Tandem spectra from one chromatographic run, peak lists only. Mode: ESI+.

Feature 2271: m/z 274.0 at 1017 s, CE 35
260.6	12
257.2	55
256.2	29
255.3	86
253.0	33
250.7	36
245.9	72
233.1	100
229.5	36
228.2	26
197.0	10
194.2	10
175.1	15
149.0	11

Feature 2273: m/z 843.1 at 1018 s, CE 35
802.8	100
779.5	73
696.4	67
603.9	24

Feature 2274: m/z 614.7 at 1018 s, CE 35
596.7	100
584.9	19
573.0	78
568.8	49
568.1	28
552.2	27
524.7	30
481.4	11
383.4	71

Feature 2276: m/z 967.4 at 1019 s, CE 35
604.7	100

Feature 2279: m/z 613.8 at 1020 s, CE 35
603.5	27
572.6	100
239.0	29

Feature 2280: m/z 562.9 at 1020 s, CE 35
544.9	27
527.1	41
521.4	100
519.5	32
286.6	41
218.0	56

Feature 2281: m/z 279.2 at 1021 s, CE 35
251.4	31
243.2	6
237.9	16
235.3	7
205.4	14
204.8	100
204.1	12
197.1	5
195.2	28
167.0	47
160.9	10

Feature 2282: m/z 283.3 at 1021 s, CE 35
265.1	100
247.2	33
241.9	34
226.8	4
199.0	4
183.3	5
165.1	5
149.1	4
135.1	9
132.9	4
129.3	5
124.8	4
121.1	9
107.0	5

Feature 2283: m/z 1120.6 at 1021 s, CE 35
990.2	100
855.5	39
789.8	54
757.5	33
600.1	73

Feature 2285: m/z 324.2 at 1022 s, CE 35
268.2	100
212.1	3

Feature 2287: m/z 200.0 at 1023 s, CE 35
181.7	2
176.8	3
158.9	100
157.9	2
142.0	1
128.9	1
97.8	1
82.9	1

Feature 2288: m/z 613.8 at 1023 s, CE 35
595.8	51
594.3	100
593.6	92
480.1	19

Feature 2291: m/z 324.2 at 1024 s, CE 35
268.1	100
212.0	2

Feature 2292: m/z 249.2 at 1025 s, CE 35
231.3	23
228.7	2
221.0	8
193.0	9
191.0	7
188.9	6
174.8	15
173.0	100
158.8	5
145.5	5
117.0	10
116.0	4
114.8	19
101.2	3

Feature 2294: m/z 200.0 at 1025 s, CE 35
187.7	4
182.0	4
163.9	1
158.8	100
125.9	5
107.9	2
98.1	2
97.5	4
82.8	4

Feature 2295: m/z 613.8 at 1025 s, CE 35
604.2	57
595.1	34
593.3	60
578.1	100
567.6	88
557.9	65
555.4	12
528.8	73
402.5	27

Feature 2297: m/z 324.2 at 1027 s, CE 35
268.2	100
212.1	5

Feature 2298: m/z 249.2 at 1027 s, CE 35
231.4	3
230.8	11
220.6	4
207.1	2
203.1	4
193.2	4
174.9	4
172.9	100
172.2	7
163.2	3
158.9	4
116.8	9
114.8	32
100.9	5

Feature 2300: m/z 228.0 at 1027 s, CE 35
209.9	2
207.3	8
186.9	100
109.0	6

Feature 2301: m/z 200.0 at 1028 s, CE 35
182.1	4
179.1	2
176.7	1
158.9	100
143.2	1
99.9	1
83.0	2

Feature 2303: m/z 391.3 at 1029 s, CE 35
382.1	13
365.0	10
350.7	15
347.6	9
280.1	73
279.0	33
262.0	19
261.1	16
260.5	28
168.0	20
166.8	21
152.3	14
150.0	48
149.0	100

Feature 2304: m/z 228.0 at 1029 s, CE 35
212.0	2
210.4	5
207.4	4
205.0	2
204.3	5
186.9	100
180.9	1
141.1	2
71.7	2

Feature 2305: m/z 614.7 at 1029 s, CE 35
602.5	28
596.9	54
581.6	53
573.5	100
566.9	19
550.4	24
539.2	12
525.3	49
403.9	32
361.0	45
355.4	9
186.2	14

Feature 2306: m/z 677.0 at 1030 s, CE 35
658.4	12
656.3	52
640.9	34
638.2	32
635.4	16
613.9	100
570.5	46
549.0	24

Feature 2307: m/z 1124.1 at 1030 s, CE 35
992.2	67
892.1	59
809.3	100
735.7	16
528.3	18
482.5	29

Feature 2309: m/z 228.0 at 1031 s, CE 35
218.6	3
210.0	3
192.4	3
186.9	100
186.3	9
183.5	2
157.6	2
156.0	2

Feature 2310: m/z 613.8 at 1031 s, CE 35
605.3	42
599.6	100
576.9	43
568.6	21
551.0	50
523.6	23

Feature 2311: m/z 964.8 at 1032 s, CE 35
943.2	100
934.6	19

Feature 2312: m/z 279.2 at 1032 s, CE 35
261.0	13
259.9	2
243.4	10
236.9	10
233.2	8
223.2	2
204.7	100
201.1	9
195.4	2
183.1	2
175.3	3
173.3	5
166.9	64
149.0	28

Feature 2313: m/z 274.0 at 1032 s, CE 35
256.1	55
242.8	24
238.3	20
233.0	64
229.2	24
211.1	77
187.2	27
164.1	61
149.1	100

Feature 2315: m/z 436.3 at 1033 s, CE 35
391.5	22
390.9	100
279.2	11
206.7	6
187.0	8

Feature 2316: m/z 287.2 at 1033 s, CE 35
278.5	97
270.2	27
269.1	100
266.9	18
248.9	46
246.2	32
225.0	88
223.2	27
206.0	46
162.8	29
157.1	19
134.5	18

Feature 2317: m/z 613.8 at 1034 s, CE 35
595.2	100
585.8	22
525.3	8
411.1	11

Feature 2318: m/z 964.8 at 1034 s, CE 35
537.3	100
444.9	77

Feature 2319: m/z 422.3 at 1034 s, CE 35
404.0	9
391.0	100
381.1	8
376.4	12
254.3	5
193.8	4

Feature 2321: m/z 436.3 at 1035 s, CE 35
391.3	100

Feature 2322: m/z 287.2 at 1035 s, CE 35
270.0	11
269.1	100
249.1	16
247.0	49
246.0	23
245.1	13
226.8	24
225.0	13
223.1	48
217.9	27
174.8	72

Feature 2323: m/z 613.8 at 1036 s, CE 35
592.8	64
577.2	100
565.5	90
307.4	14

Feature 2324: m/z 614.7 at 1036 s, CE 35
568.6	100
560.9	27
178.6	88

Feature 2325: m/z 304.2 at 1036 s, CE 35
287.0	86
282.8	38
281.9	34
280.7	20
263.8	100
228.1	32

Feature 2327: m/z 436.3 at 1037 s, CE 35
395.1	9
391.1	100
381.9	9

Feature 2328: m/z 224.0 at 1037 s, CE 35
206.9	100
204.1	18
202.7	31
200.8	38
193.1	5
188.8	3
187.3	6
182.9	98

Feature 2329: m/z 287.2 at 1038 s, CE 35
276.4	23
269.7	12
241.0	47
225.0	100
213.3	8
188.8	7
124.9	34
104.8	10

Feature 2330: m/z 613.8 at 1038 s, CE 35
613.7	85
590.9	83
568.3	36
544.2	100
193.8	90

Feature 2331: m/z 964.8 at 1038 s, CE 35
951.3	89
931.1	13
928.7	50
916.6	19
783.4	100
498.7	44

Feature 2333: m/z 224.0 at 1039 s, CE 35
207.9	8
206.9	45
203.4	9
201.1	11
182.9	100
178.1	7

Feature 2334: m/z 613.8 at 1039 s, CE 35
593.1	87
590.7	58
578.1	58
575.4	49
540.9	100
531.8	63
315.2	97

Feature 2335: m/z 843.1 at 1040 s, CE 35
821.8	28
816.0	100
319.1	57

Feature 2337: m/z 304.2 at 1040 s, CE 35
287.3	9
286.5	100
276.6	23
264.0	28
263.1	35
261.2	7
258.8	5
258.1	10
241.4	11
227.2	7
226.2	10
218.7	5
160.0	6
150.8	7

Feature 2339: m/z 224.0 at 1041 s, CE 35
207.2	91
202.8	18
201.0	45
192.9	11
182.9	100
137.6	17

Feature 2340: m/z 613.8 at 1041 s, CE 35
571.4	100

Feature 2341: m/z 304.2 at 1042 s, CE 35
287.1	100
286.1	43
283.7	36
264.1	19
263.0	54
258.8	39

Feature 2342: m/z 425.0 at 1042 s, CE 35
407.0	34
406.1	57
391.7	100
379.3	24
338.6	24

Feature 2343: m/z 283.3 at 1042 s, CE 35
265.3	100
264.7	18
259.6	5
247.3	41
242.0	16
241.4	19
240.6	7
213.3	8
169.1	7
165.0	9
163.3	7
149.2	7
139.3	5
135.1	10

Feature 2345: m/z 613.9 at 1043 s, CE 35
590.4	100
449.1	77

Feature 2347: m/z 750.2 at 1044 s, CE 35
416.7	100
307.5	23

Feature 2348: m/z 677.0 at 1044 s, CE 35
602.4	100

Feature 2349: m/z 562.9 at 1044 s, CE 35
545.0	36
541.8	100
520.5	27
519.6	32
517.7	15
516.4	23
515.0	24
489.0	29
473.2	40
385.3	16
267.1	13

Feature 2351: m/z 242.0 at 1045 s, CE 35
201.0	100

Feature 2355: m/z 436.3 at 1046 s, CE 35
436.7	11
420.4	8
392.1	100
391.2	18
339.3	8
292.0	4
259.2	3
247.3	3
210.1	5

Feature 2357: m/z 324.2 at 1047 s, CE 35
279.1	1
268.2	100
212.1	3

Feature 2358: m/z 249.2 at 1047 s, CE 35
231.8	2
230.9	4
209.0	3
203.1	10
193.1	3
191.2	3
175.0	7
172.9	100
159.0	4
134.9	2
117.0	8
114.8	21
114.0	8
100.7	4

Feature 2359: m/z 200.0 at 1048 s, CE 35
176.9	1
158.8	100
155.0	1
140.0	3
128.1	1
101.1	1
92.6	2
84.1	1

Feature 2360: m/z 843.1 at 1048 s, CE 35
449.0	93
422.5	100

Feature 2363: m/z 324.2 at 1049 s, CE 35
268.2	100
212.2	4

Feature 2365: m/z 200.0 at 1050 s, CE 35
181.9	6
176.8	2
164.1	2
158.8	100
121.0	3
95.8	1
93.7	1
82.8	2

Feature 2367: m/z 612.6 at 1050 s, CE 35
595.4	82
571.0	22
303.1	100

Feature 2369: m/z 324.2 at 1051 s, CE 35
278.9	1
268.2	100
212.0	2

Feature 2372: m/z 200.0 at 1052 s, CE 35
190.9	2
182.0	2
176.7	3
158.9	100
157.0	1
141.1	1
121.1	3
98.1	1
86.0	1
79.0	2

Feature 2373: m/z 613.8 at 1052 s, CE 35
278.8	100

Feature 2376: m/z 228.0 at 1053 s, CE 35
209.2	1
186.9	100

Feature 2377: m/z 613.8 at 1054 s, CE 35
424.1	74
421.5	54
384.4	51
367.0	100

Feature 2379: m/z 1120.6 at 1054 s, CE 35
1038.9	75
992.3	20
990.1	100
879.4	54
549.9	97
380.5	16

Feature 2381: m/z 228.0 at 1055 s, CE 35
217.0	1
211.0	3
209.9	6
204.7	2
186.9	100

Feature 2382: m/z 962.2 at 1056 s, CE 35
944.8	56
873.9	57
795.5	100

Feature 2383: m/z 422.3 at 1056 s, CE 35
415.5	6
403.8	11
398.9	5
391.0	100
381.0	12
379.3	6
377.0	8
353.2	6
341.0	7
333.9	8
327.6	2
317.4	2
160.1	3
143.8	6

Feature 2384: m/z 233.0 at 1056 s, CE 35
218.0	9
215.1	3
211.3	2
209.7	12
194.9	2
191.7	100
187.1	2
177.1	3
112.9	1

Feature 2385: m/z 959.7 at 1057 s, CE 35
959.5	100
887.9	25
870.8	26
493.5	10

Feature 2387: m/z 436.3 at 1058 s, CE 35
391.6	7
391.0	100
331.8	2

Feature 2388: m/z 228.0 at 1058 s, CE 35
210.1	5
209.2	2
186.9	100
113.0	1

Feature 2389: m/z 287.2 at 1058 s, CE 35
287.3	48
277.8	15
270.2	25
269.1	58
258.8	20
246.1	19
231.2	23
224.9	100
222.9	28
199.1	55
174.9	27
159.2	23
155.9	15
119.0	36

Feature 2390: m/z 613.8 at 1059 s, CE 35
613.7	100

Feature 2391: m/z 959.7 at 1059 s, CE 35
905.7	100

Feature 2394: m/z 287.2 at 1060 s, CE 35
280.2	31
275.1	18
269.1	100
266.9	27
246.9	17
227.3	13
226.0	14
224.7	15
223.0	28
217.2	68
199.1	74
187.2	15
163.0	20
125.1	15

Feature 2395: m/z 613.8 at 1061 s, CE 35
583.0	23
567.4	100
565.0	45
303.0	24

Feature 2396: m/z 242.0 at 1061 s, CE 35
225.2	2
223.4	9
213.9	8
210.3	4
200.8	100
157.0	5
128.1	1

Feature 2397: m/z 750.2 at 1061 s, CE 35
733.7	82
731.6	63
712.9	100
705.6	31
340.3	58

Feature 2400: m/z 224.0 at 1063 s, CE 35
208.1	9
207.0	47
205.8	5
201.0	11
188.3	1
183.0	100
180.1	1
178.2	2
137.4	2
59.9	2

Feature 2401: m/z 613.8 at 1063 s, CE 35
578.7	57
557.9	65
521.9	100
339.2	45

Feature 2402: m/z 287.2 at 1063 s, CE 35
270.2	17
269.1	100
266.9	33
251.0	42
246.9	12
246.0	36
245.3	13
241.0	50
225.0	30
223.1	42
217.4	19
199.1	51
160.9	19
160.1	16

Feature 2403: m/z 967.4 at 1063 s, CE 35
895.0	43
836.6	100
811.6	75

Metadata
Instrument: LTQ-FT (Thermo Fisher Scientific)
Sample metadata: blank injection
Project: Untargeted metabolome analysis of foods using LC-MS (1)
